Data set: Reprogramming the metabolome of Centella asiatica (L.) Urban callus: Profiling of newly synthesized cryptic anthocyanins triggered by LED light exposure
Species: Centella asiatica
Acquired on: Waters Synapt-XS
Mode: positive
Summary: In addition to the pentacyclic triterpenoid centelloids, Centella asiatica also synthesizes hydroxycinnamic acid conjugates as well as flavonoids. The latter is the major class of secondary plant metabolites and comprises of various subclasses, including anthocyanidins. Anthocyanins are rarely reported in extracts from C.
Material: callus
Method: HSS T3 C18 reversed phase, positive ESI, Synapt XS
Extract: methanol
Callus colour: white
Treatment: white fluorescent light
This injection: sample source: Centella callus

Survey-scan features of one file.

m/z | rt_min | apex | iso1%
234.158 | 5.68 | 2.0e2 | -
731.224 | 5.69 | 2.0e2 | -
250.088 | 5.70 | 2.8e2 | -
731.232 | 5.70 | 2.8e2 | -
470.267 | 5.70 | 2.3e2 | -
194.134 | 5.70 | 1.9e2 | -
721.227 | 5.70 | 2.7e2 | 45
428.215 | 5.70 | 2.5e2 | -
281.126 | 5.71 | 2.4e2 | -
363.121 | 5.71 | 2.2e2 | -
699.285 | 5.71 | 2.0e2 | -
383.080 | 5.71 | 2.0e2 | -
259.140 | 5.71 | 4.2e2 | -
384.224 | 5.71 | 3.5e2 | -
378.117 | 5.71 | 2.9e2 | -
715.253 | 5.71 | 2.7e2 | -
702.260 | 5.71 | 2.1e2 | -
230.091 | 5.71 | 4.5e2 | -
341.161 | 5.71 | 2.3e2 | -
699.277 | 5.71 | 2.0e2 | -
730.237 | 5.72 | 4.9e2 | -
189.057 | 5.72 | 2.7e2 | -
379.119 | 5.72 | 2.2e2 | -
228.156 | 5.72 | 6.8e2 | -
730.225 | 5.72 | 5.2e2 | -
721.238 | 5.72 | 5.1e2 | -
363.147 | 5.72 | 4.3e2 | -
233.076 | 5.72 | 2.2e2 | -
701.279 | 5.73 | 5.2e2 | -
358.135 | 5.73 | 3.9e2 | -
378.122 | 5.73 | 2.8e2 | -
211.126 | 5.73 | 2.8e2 | -
696.286 | 5.73 | 2.5e2 | 36
696.308 | 5.73 | 2.1e2 | 92
286.127 | 5.73 | 2.1e2 | -
497.167 | 5.73 | 2.0e2 | -
213.058 | 5.73 | 6.3e2 | -
384.217 | 5.73 | 3.5e2 | 34
127.050 | 5.73 | 3.3e2 | -
159.044 | 5.73 | 2.1e2 | -
266.139 | 5.74 | 6.1e2 | -
305.142 | 5.74 | 4.2e2 | -
715.265 | 5.74 | 3.4e2 | -
722.246 | 5.74 | 2.1e2 | 58
189.059 | 5.74 | 3.2e2 | -
721.223 | 5.74 | 3.0e2 | -
187.144 | 5.75 | 3.1e2 | -
209.573 | 5.75 | 4.2e2 | -
230.087 | 5.75 | 4.3e2 | -
280.126 | 5.76 | 2.6e2 | -
171.163 | 5.77 | 2.5e2 | -
330.204 | 5.78 | 2.1e2 | -
171.167 | 5.79 | 2.3e2 | -
261.168 | 5.79 | 3.6e2 | -
158.018 | 5.79 | 3.0e2 | -
194.136 | 5.80 | 2.7e2 | -
227.160 | 5.81 | 4.2e2 | -
158.975 | 5.81 | 3.2e2 | -
330.196 | 5.81 | 2.5e2 | -
502.188 | 5.81 | 2.2e2 | -
279.174 | 5.81 | 2.0e2 | -
354.316 | 5.82 | 2.0e2 | -
330.201 | 5.82 | 2.4e2 | -
280.123 | 5.83 | 3.2e2 | -
302.177 | 5.83 | 2.3e2 | -
231.194 | 5.84 | 3.9e2 | -
423.219 | 5.84 | 3.1e2 | -
171.167 | 5.84 | 2.6e2 | -
231.191 | 5.84 | 3.7e2 | -
229.177 | 5.85 | 2.6e2 | -
343.187 | 5.85 | 2.0e2 | -
191.011 | 5.85 | 2.4e2 | -
385.254 | 5.86 | 6.0e2 | -
200.007 | 5.86 | 3.7e2 | -
158.977 | 5.86 | 2.6e2 | -
474.217 | 5.87 | 5.1e2 | 41
396.132 | 5.87 | 4.3e2 | 23
158.017 | 5.87 | 3.4e2 | -
447.204 | 5.87 | 3.4e2 | 29
227.159 | 5.87 | 2.0e2 | -
280.122 | 5.90 | 3.8e2 | -
227.109 | 5.91 | 2.6e2 | -
227.105 | 5.91 | 2.3e2 | -
582.228 | 5.91 | 2.0e2 | -
502.187 | 5.91 | 5.8e2 | 35
171.165 | 5.92 | 2.6e2 | -
582.246 | 5.92 | 2.2e2 | -
224.148 | 5.92 | 2.9e2 | -
325.179 | 5.92 | 2.0e2 | -
158.974 | 5.93 | 3.0e2 | -
194.135 | 5.93 | 2.4e2 | -
431.188 | 5.94 | 2.7e2 | -
277.146 | 5.95 | 2.5e2 | -
171.128 | 5.96 | 5.2e2 | -
281.139 | 5.98 | 2.9e2 | -
171.168 | 5.98 | 2.1e2 | -
245.116 | 5.98 | 3.8e2 | -
525.259 | 5.99 | 4.2e2 | -
572.193 | 5.99 | 2.9e2 | -
229.138 | 6.01 | 3.7e2 | -
